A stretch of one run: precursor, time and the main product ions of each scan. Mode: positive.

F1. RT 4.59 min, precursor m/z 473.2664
strong (>30%): 391.199 455.236 412.838 456.165 357.200 415.219 429.078 387.329
medium (5-30%): 414.251 187.093 111.152 405.005 209.139 383.283 274.982 411.835 375.683 341.170 388.020 296.908 348.192 410.203

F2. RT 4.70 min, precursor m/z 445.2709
strong (>30%): 429.124 362.997 436.815
medium (5-30%): 427.266 341.203 230.156 207.199 360.789 335.164 399.417 374.293 382.371 195.058 426.339 359.984 197.050 274.258 346.311
weak (<5%): 327.004 371.183 410.360 318.882

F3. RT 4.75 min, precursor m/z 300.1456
strong (>30%): 300.145
weak (<5%): 268.264 239.249 269.268 282.244 239.889 109.109 189.992 91.026 199.765 111.877 115.945 251.788 111.106 134.824 215.159

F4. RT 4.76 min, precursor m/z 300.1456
strong (>30%): 282.276 283.275
medium (5-30%): 281.089 215.079 244.300 166.157 88.044 240.791
weak (<5%): 225.247 264.799

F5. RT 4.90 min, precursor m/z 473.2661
strong (>30%): 415.189 455.170 456.093 329.195 137.181 364.012
medium (5-30%): 417.459 424.276 211.088 349.273 365.386 361.914 321.033 177.103 357.194 123.095 129.100 253.208 351.145 405.783 345.296 330.120

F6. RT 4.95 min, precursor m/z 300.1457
strong (>30%): 282.189 283.302 268.297 239.173
medium (5-30%): 254.310 265.259 99.006 240.003 281.177 256.222

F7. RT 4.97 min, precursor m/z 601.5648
strong (>30%): 301.360 519.047
medium (5-30%): 240.272 543.348 584.383 395.419 580.519 385.101 539.001 541.502 520.624 557.969 583.228 517.116 230.147 553.522 415.461 473.338 354.320 566.437 337.310 371.405

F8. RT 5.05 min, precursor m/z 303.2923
strong (>30%): 242.227 241.254
medium (5-30%): 240.228

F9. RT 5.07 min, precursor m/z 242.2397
strong (>30%): 242.239
weak (<5%): 207.139 160.924 116.107 224.165 114.077

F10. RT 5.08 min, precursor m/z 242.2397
strong (>30%): 225.243 140.143
medium (5-30%): 205.229 170.176 196.208 142.116 156.175

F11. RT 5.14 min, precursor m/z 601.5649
strong (>30%): 543.323 584.406 583.328 519.044 372.136 541.011 301.324 425.321
medium (5-30%): 323.223 569.377 285.350 516.050 306.871 189.136 533.110 555.415 300.204 358.944 253.015 441.359 413.346 577.876

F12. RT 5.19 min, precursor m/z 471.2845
strong (>30%): 357.272 454.353 435.335 453.353 413.427 411.322 342.201 389.141
medium (5-30%): 392.404 355.314 201.169 374.307 341.295 115.090 359.162 283.236 455.195 426.983 326.108 254.177 329.217 264.290

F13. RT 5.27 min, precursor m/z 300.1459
strong (>30%): 300.145
weak (<5%): 268.265 282.245 252.745 190.109 143.829 127.837 151.829 260.913 112.979 105.076 159.955

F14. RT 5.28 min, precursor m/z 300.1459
strong (>30%): 282.315 268.275 283.208
medium (5-30%): 264.143 229.268 189.171 212.128 164.108 183.180 167.134 142.103
weak (<5%): 125.164 259.045 109.126

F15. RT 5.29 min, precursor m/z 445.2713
strong (>30%): 429.185 362.970
medium (5-30%): 293.128 427.421 426.818 387.035 428.477 364.084 385.035 341.078 371.345 425.059 369.234 326.383 248.263 299.303 385.981 262.185 404.465 410.256 409.351 313.242

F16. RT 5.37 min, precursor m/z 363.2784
strong (>30%): 266.248 302.225
medium (5-30%): 363.276 327.302

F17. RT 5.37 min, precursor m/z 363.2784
strong (>30%): 302.204
medium (5-30%): 327.344 266.245
weak (<5%): 247.164

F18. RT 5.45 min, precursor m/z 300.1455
strong (>30%): 300.145
weak (<5%): 268.266 240.231 204.772 202.099 103.077 132.913 118.920 296.203 288.723

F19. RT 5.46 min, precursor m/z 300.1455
strong (>30%): 240.272 282.307 268.307 269.299 283.290
medium (5-30%): 238.210 281.287

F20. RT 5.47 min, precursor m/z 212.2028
strong (>30%): 194.130 178.146
medium (5-30%): 157.113 141.182

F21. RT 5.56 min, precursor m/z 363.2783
strong (>30%): 266.249 302.225
medium (5-30%): 363.278 327.302

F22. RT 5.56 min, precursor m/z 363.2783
strong (>30%): 302.232 327.271
medium (5-30%): 266.270

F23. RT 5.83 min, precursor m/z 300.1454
strong (>30%): 272.295 283.227 100.124 281.341
medium (5-30%): 212.198 270.042 199.046 254.047 241.296 269.327 186.133 150.096 258.292
weak (<5%): 273.090 243.070 264.251

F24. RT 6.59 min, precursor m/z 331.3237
strong (>30%): 270.271
medium (5-30%): 269.268 268.264

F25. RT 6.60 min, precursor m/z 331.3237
strong (>30%): 269.305 270.299
medium (5-30%): 268.324

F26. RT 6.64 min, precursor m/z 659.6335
strong (>30%): 642.531
medium (5-30%): 578.216 459.281 598.705 516.298 577.349 508.606 329.386 321.357 460.305 601.343 613.942 643.691 556.435 369.410 639.321 600.331 582.545 618.385 565.163 280.163 385.254

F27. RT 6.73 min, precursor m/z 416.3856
strong (>30%): 329.340
medium (5-30%): 399.171 357.307
weak (<5%): 398.251

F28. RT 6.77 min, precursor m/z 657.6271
strong (>30%): 329.328
medium (5-30%): 575.093 641.511 640.440 541.774 639.137 598.406 600.331 576.210 542.609 459.279 540.197 228.201 599.342 596.011 493.233 505.332 613.862 268.302
weak (<5%): 611.442 257.063 519.272

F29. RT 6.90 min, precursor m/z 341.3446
strong (>30%): 84.043
medium (5-30%): 114.014 267.316 323.324 115.101

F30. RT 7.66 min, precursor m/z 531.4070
strong (>30%): 184.074 185.077
medium (5-30%): 186.078
weak (<5%): 104.107

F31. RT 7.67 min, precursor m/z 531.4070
strong (>30%): 184.024 512.391 513.390 185.036
medium (5-30%): 186.057

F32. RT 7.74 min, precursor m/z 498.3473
strong (>30%): 480.398
medium (5-30%): 184.037 479.417 185.035 104.082 186.074
weak (<5%): 478.386

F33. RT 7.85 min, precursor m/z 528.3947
strong (>30%): 184.074 104.107
medium (5-30%): 511.388
weak (<5%): 306.755 504.854 292.847 95.919 172.798 361.313 324.130 293.846 238.731 248.044 256.049 103.990

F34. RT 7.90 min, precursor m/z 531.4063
strong (>30%): 184.074 104.107
medium (5-30%): 185.077 105.111 512.393 531.408 186.078

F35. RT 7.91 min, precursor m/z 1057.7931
strong (>30%): 529.401 184.074 104.107
medium (5-30%): 511.391

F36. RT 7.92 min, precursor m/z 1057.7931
strong (>30%): 529.685
medium (5-30%): 632.529 511.490 528.716 543.468

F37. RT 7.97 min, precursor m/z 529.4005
strong (>30%): 184.074 104.107
medium (5-30%): 529.402 185.078 511.391
weak (<5%): 105.111 512.395

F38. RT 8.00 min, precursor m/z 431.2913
strong (>30%): 326.401 343.151 395.394 394.254 236.939
medium (5-30%): 414.466 357.352 319.263 308.335 313.195 373.403 387.472 320.865 151.992 210.079 118.119 271.124
weak (<5%): 175.166

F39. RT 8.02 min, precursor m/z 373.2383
strong (>30%): 354.398
medium (5-30%): 324.396 221.221 122.095 284.342 312.288
weak (<5%): 129.011

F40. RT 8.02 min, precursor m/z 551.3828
strong (>30%): 492.309 104.107
medium (5-30%): 551.383 146.982

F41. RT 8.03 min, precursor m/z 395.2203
strong (>30%): 377.414 386.943 175.050 249.244 319.053 335.050
medium (5-30%): 243.290 144.106 354.435 87.093 174.181 335.758 250.316 282.112 245.214 240.265 239.021 294.262 293.310 378.357
weak (<5%): 359.374 255.235

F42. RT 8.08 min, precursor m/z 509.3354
strong (>30%): 491.372 368.369 465.548 447.413
medium (5-30%): 367.324 386.417 490.593 184.080 453.365
weak (<5%): 449.390 164.089

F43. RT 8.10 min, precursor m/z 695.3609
strong (>30%): 184.126 635.345 438.506 676.556
medium (5-30%): 506.323 613.287 663.692 531.705 677.459 659.609 507.401 479.022 212.207 528.174 265.195 571.512 521.501 474.788 453.268 517.589 560.909 294.254

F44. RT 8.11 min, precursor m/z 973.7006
strong (>30%): 487.287
medium (5-30%): 469.277 346.392
weak (<5%): 912.384

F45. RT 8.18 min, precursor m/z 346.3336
strong (>30%): 328.363 121.129 149.175 135.093 95.118
medium (5-30%): 97.108 93.088 310.341 83.113 123.151 122.136 107.073 112.136 79.076 133.078 139.167 136.164 96.098 125.129 268.264 253.315 128.078

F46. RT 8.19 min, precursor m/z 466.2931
strong (>30%): 448.314 346.404
medium (5-30%): 368.389 449.351 386.367 120.934 194.992
weak (<5%): 255.248

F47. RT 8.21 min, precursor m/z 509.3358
strong (>30%): 466.297 448.306
medium (5-30%): 491.364
weak (<5%): 465.457

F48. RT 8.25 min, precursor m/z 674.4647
strong (>30%): 545.231 601.327 657.501 656.532 531.430
medium (5-30%): 583.412 639.509 600.623 527.359 599.763 589.380 615.416 614.352 489.409 542.614 616.495 584.083 419.360 459.381 592.326
weak (<5%): 603.702 541.398

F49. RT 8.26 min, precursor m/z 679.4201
strong (>30%): 662.515 661.457
medium (5-30%): 401.279 290.984 184.107
weak (<5%): 536.452 660.052 353.366 301.231 535.359

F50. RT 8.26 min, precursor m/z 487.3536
strong (>30%): 347.337
medium (5-30%): 346.334 316.344

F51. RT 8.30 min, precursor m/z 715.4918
strong (>30%): 527.396 697.553 563.535 459.343 633.002 654.773 448.998 657.190 698.494 673.400 611.521 402.171
medium (5-30%): 343.340 427.328 639.679 283.273 640.429 583.449 353.840 572.928 630.095 414.145

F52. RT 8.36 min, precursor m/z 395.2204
strong (>30%): 377.397
medium (5-30%): 376.304 313.323 337.208 139.167 359.360 334.296 237.152 348.664 319.383 378.308 223.177 225.139 244.274 360.182 363.351 327.066 274.310 215.077 309.106 336.191
weak (<5%): 124.982

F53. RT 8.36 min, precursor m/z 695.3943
strong (>30%): 613.263 637.493 639.484 677.782
medium (5-30%): 531.349 635.439 678.474 663.520 609.309 607.601 580.516 306.764 611.429 610.368 651.258 203.214 463.272 577.676 267.134 579.318 571.425 547.366

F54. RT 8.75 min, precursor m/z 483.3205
strong (>30%): 268.263 466.377
medium (5-30%): 227.151 423.284 425.309 171.071 465.411 401.300 422.276 125.040 104.120
weak (<5%): 168.049 416.399 370.787 337.394 419.370 107.100 239.283 463.999 440.408 325.296 259.251

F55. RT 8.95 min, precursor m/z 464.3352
strong (>30%): 377.196 446.359
medium (5-30%): 310.322
weak (<5%): 447.395

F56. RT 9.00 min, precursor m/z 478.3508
strong (>30%): 377.228 418.384 461.441 460.374 302.300 420.366
medium (5-30%): 419.491 397.115 337.383 448.372 405.350 431.497 104.995 166.144 307.235 343.377 395.924 394.083 371.192 133.114 193.031 404.293

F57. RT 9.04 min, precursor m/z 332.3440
strong (>30%): 106.098 271.333 88.102
medium (5-30%): 273.849 251.081 270.308 290.276 180.784 89.100 107.061 246.310 234.249 70.071 147.153 308.914 315.224
weak (<5%): 297.254

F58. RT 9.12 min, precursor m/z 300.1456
strong (>30%): 300.145
weak (<5%): 268.264 282.281 269.269 272.295 274.791 90.082 98.060 280.718 236.862 275.897 258.278 263.275 173.927 98.972 159.141

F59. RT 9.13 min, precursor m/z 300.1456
strong (>30%): 282.220 283.205 268.172
medium (5-30%): 258.224 281.131
weak (<5%): 264.288 269.313 258.918 254.321 256.269 125.072

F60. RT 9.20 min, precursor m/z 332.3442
strong (>30%): 246.304 250.214 276.290 254.229 255.176 289.218 274.273 149.109 89.092 106.061
medium (5-30%): 315.298 246.992 88.113 71.032 177.164

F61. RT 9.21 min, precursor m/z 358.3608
strong (>30%): 340.419 268.338 88.120
medium (5-30%): 248.203 313.924 273.237 128.045 119.109 341.229 322.355 220.196 300.302 87.079 145.179

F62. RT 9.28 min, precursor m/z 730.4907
strong (>30%): 601.299 600.558 545.255 583.321 713.578
medium (5-30%): 489.137 695.479 657.524 544.426 639.384 656.576 712.545 527.289 379.256 671.677 602.072
weak (<5%): 627.237 599.269 543.438 343.412 645.434 184.139

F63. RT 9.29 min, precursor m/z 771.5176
strong (>30%): 686.336 712.756 687.175 581.414 753.378 681.301 711.237 641.132 552.449 370.160 695.328 545.363 631.492 401.314 507.183 361.267 633.389 409.361 637.444 709.654
medium (5-30%): 471.095 585.932

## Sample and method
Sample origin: Homo sapiens
Instrument: LTQ Orbitrap Velos
Preparation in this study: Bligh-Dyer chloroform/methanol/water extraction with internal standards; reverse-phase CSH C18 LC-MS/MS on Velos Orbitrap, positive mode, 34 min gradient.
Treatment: viral protein orf9c plasmid
Time: 48 h
Material: cells
Strain: HEK293T
Study: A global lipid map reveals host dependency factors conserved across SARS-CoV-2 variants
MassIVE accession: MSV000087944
